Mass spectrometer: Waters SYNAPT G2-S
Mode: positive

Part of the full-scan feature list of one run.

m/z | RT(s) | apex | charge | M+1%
320.863 | 580 | 3.9e2 | - | -
104.071 | 580 | 3.8e2 | - | -
401.140 | 580 | 3.5e2 | - | -
185.889 | 580 | 3.3e2 | - | -
157.084 | 580 | 3.3e2 | - | -
443.185 | 580 | 2.9e2 | - | -
361.235 | 580 | 2.6e2 | - | -
487.358 | 583 | 2.3e3 | - | -
166.084 | 583 | 1.8e3 | - | -
415.281 | 583 | 1.3e3 | - | -
216.837 | 583 | 1.3e3 | - | -
285.204 | 583 | 6.7e2 | - | -
137.071 | 583 | 5.6e2 | - | -
284.813 | 583 | 4.8e2 | - | -
489.194 | 583 | 4.4e2 | - | -
258.822 | 583 | 3.4e2 | - | -
308.209 | 583 | 3.0e2 | - | -
421.234 | 583 | 3.0e2 | - | -
509.200 | 583 | 2.9e2 | - | -
126.077 | 583 | 2.5e2 | - | -
221.163 | 583 | 2.5e2 | - | -
301.076 | 588 | 1.4e3 | - | -
187.126 | 588 | 1.4e3 | - | -
369.260 | 588 | 9.5e2 | - | -
207.111 | 588 | 9.5e2 | - | -
179.064 | 588 | 9.4e2 | - | -
427.302 | 588 | 9.0e2 | - | -
352.809 | 588 | 6.8e2 | - | -
467.298 | 588 | 4.5e2 | - | -
665.298 | 588 | 4.2e2 | - | -
493.223 | 588 | 3.9e2 | - | -
245.135 | 588 | 3.8e2 | - | -
427.211 | 588 | 3.6e2 | - | -
206.877 | 588 | 3.3e2 | - | -
155.155 | 588 | 3.0e2 | - | -
653.282 | 588 | 2.8e2 | - | -
341.245 | 592 | 2.9e3 | - | -
171.149 | 592 | 2.0e3 | - | -
200.863 | 592 | 1.7e3 | - | -
383.276 | 592 | 1.2e3 | - | -
353.266 | 592 | 8.2e2 | - | -
232.810 | 592 | 7.2e2 | - | -
284.821 | 592 | 7.0e2 | - | -
271.188 | 592 | 6.9e2 | - | -
247.166 | 592 | 5.7e2 | - | -
384.747 | 592 | 5.4e2 | - | -
316.762 | 592 | 4.9e2 | - | -
240.002 | 592 | 3.0e2 | - | -
725.300 | 592 | 2.9e2 | - | -
361.146 | 596 | 1.9e3 | - | -
252.876 | 596 | 6.5e2 | - | -
218.109 | 596 | 5.5e2 | - | -
229.068 | 596 | 5.0e2 | - | -
449.200 | 596 | 5.0e2 | - | -
373.218 | 596 | 4.7e2 | - | -
588.710 | 596 | 4.4e2 | - | -
180.114 | 596 | 4.3e2 | - | -
430.387 | 596 | 4.1e2 | - | -
250.178 | 596 | 3.3e2 | - | -
504.753 | 596 | 3.3e2 | - | -
259.078 | 596 | 2.7e2 | - | -
429.297 | 600 | 2.2e3 | - | -
171.100 | 600 | 1.5e3 | - | -
190.134 | 600 | 5.3e2 | - | -
220.115 | 600 | 4.6e2 | - | -
222.850 | 600 | 4.5e2 | - | -
488.780 | 600 | 4.4e2 | - | -
151.097 | 600 | 4.1e2 | - | -
262.181 | 600 | 3.8e2 | - | -
347.291 | 600 | 2.7e2 | - | -
150.977 | 600 | 2.5e2 | - | -
332.330 | 603 | 8.2e2 | - | -
336.837 | 603 | 6.2e2 | - | -
368.775 | 603 | 5.6e2 | - | -
572.737 | 603 | 4.2e2 | - | -
283.222 | 603 | 4.2e2 | - | -
303.106 | 603 | 4.2e2 | - | -
472.809 | 603 | 3.7e2 | - | -
461.141 | 603 | 3.5e2 | - | -
229.156 | 603 | 2.6e2 | - | -
421.318 | 603 | 2.4e2 | - | -
215.126 | 608 | 2.7e3 | - | -
201.073 | 608 | 1.1e3 | - | -
405.166 | 608 | 4.1e2 | - | -
362.151 | 608 | 4.1e2 | - | -
229.105 | 608 | 4.1e2 | - | -
114.092 | 608 | 3.5e2 | - | -
577.246 | 608 | 3.4e2 | - | -
406.174 | 608 | 2.7e2 | - | -
245.100 | 612 | 9.4e2 | - | -
284.295 | 612 | 8.7e2 | - | -
239.089 | 612 | 4.9e2 | - | -
313.162 | 612 | 3.9e2 | - | -
260.896 | 612 | 3.9e2 | - | -
161.107 | 612 | 3.8e2 | - | -
181.095 | 612 | 3.4e2 | - | -
192.113 | 612 | 3.4e2 | - | -
134.097 | 612 | 3.4e2 | - | -
122.072 | 612 | 3.0e2 | - | -
182.190 | 612 | 2.5e2 | - | -
